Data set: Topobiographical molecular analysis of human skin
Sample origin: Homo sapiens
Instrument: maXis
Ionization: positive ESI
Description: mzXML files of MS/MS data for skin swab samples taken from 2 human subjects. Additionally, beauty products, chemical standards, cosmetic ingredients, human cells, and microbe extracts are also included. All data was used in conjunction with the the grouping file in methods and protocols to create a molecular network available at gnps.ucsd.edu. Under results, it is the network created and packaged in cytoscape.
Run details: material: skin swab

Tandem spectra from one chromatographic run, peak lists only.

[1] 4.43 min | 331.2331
strong (>30%): 149.058
medium (5-30%): 105.032 139.112 150.062 151.107 169.120 177.089 185.116 225.037 259.205 277.212 293.209 295.185 295.223

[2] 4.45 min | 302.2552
strong (>30%): 266.246
medium (5-30%): 120.077 183.174 236.234 237.242 250.222 264.230 267.250 284.255 285.278
weak (<5%): 92.051 178.092 248.234 261.112

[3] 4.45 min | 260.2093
strong (>30%): 106.085
medium (5-30%): 95.085 101.060 105.032 113.062 129.089 139.067 151.004 169.049 199.166 237.101 242.206 243.142 244.107

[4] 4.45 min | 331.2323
strong (>30%): 105.032 149.058
medium (5-30%): 91.054 93.072 130.880 150.061 175.112 178.095 209.064 250.098 288.239 293.213 294.207
weak (<5%): 189.117

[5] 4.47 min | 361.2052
strong (>30%): 105.033 163.073
medium (5-30%): 143.105 164.079 271.154
weak (<5%): 106.037 124.064 144.108 165.076 175.157 201.108 211.102 215.181 361.201

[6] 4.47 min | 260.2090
strong (>30%): 96.977 106.084 143.103 165.071 167.136 194.126 200.992 208.094 209.068 209.151 223.162 232.085 235.086 249.121

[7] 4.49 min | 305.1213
strong (>30%): 129.099 143.113 145.094 155.143 159.113 163.115 224.039 226.097 265.016 271.129 273.156 276.118 283.110 287.179

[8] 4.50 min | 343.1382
strong (>30%): 105.032 163.074
medium (5-30%): 106.036 164.080 226.211
weak (<5%): 97.063 105.054 147.102 157.095 175.049 193.119 218.139 253.148 284.122

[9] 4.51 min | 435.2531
strong (>30%): 93.070 101.064 133.052 134.031 163.076 227.128 262.105 308.147 320.996 337.674 381.228 403.133 433.207 433.254

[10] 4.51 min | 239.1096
strong (>30%): 163.074
medium (5-30%): 95.085 97.061 105.031 105.070 106.035 117.072 123.113 164.077 201.110 202.104 237.000 237.145 237.175

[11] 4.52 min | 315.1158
strong (>30%): 149.057 177.088
medium (5-30%): 93.074 98.976 105.032 123.080 169.084 209.117 210.084 215.107 224.188 271.162 297.149 313.142

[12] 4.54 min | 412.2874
strong (>30%): 123.046 193.082 217.083 218.084
medium (5-30%): 91.055 104.064 121.026 215.034 219.091 262.153 268.116 283.173 353.232 379.248
